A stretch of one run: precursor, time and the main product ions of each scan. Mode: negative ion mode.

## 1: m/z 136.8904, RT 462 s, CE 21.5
93.033:8 93.044:5 108.941:3 136.890:100

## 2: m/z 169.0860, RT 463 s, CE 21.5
71.049:10 125.096:100 169.085:33

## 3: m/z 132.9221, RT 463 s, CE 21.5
100.932:7 115.919:100 116.919:5 132.922:20

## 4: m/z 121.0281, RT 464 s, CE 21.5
87.880:3 100.924:3 103.086:3 121.028:100

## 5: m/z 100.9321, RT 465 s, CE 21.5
70.951:1 70.955:2 83.929:1 100.932:100

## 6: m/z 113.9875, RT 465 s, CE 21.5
68.994:100 69.998:85 87.097:4 97.930:35 113.988:14

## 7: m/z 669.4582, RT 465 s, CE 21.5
64.053:3 125.096:5 187.096:11 230.739:4 243.123:4 267.980:4 431.230:5 466.286:4 499.366:21 669.458:100

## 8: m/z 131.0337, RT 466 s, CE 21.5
83.995:6 85.064:14 87.043:23 98.938:9 99.924:49 113.110:6 113.925:100 131.033:13

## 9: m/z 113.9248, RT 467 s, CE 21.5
59.048:1 68.994:39 69.997:32 97.930:11 105.046:2 113.925:100

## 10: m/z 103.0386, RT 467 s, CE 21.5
57.033:99 59.049:26 99.924:27 100.924:100 103.038:43

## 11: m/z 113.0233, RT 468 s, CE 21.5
68.994:100

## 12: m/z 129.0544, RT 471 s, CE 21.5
52.645:26 69.447:28 71.238:77 71.242:100 85.028:67 85.174:37 99.924:32

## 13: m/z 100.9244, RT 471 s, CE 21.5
99.924:38 100.894:1 100.902:1 100.924:42 100.932:100 100.959:1 101.023:1

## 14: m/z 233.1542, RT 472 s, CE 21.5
64.083:2 83.049:2 233.154:100

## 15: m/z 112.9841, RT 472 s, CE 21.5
68.994:100 112.984:10

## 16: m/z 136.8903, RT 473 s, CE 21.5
93.033:8 93.044:7 136.890:100

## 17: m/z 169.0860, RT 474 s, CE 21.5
53.238:6 71.049:8 71.234:6 71.241:29 71.244:10 115.605:7 118.674:7 125.096:100 169.086:31

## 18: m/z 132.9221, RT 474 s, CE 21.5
100.932:7 115.919:100 116.919:4 132.922:21

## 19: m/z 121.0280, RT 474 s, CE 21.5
63.118:3 84.619:3 87.675:3 97.268:9 114.560:4 116.495:3 121.028:100

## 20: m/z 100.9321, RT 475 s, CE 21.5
52.927:1 56.909:1 100.932:100

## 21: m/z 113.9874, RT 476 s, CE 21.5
68.994:100 69.998:70 97.930:21 113.988:20

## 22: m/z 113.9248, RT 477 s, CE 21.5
68.994:44 69.998:39 82.091:2 97.930:13 113.925:100

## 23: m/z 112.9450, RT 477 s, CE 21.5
68.994:100

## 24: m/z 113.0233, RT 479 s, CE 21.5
68.994:100

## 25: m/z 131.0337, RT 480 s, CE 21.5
85.064:14 87.044:27 99.924:72 113.925:100 117.047:8 128.002:9

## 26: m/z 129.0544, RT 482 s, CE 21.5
51.982:28 61.770:24 62.375:30 71.231:33 71.239:100 71.243:54 80.155:27 85.028:49 90.705:28

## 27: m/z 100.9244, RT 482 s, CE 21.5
99.924:35 100.924:41 100.932:100 100.967:1 101.023:1

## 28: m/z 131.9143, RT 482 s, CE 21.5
71.180:4 99.924:11 100.932:6 115.919:100

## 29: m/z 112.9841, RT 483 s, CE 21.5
68.994:100 70.237:2 112.984:11

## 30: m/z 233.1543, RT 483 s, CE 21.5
60.845:2 67.347:2 70.668:11 83.048:3 93.666:1 97.265:2 121.732:2 149.371:2 233.154:100

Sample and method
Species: Solanum lycopersicum
Mass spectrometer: Thermo Q Exactive Plus Orbitrap
Method: C30 reversed phase, negative mode
Treatment: hypoxia (48 h waterlogging)
Strain: Moneymaker
Material: roots
Extract: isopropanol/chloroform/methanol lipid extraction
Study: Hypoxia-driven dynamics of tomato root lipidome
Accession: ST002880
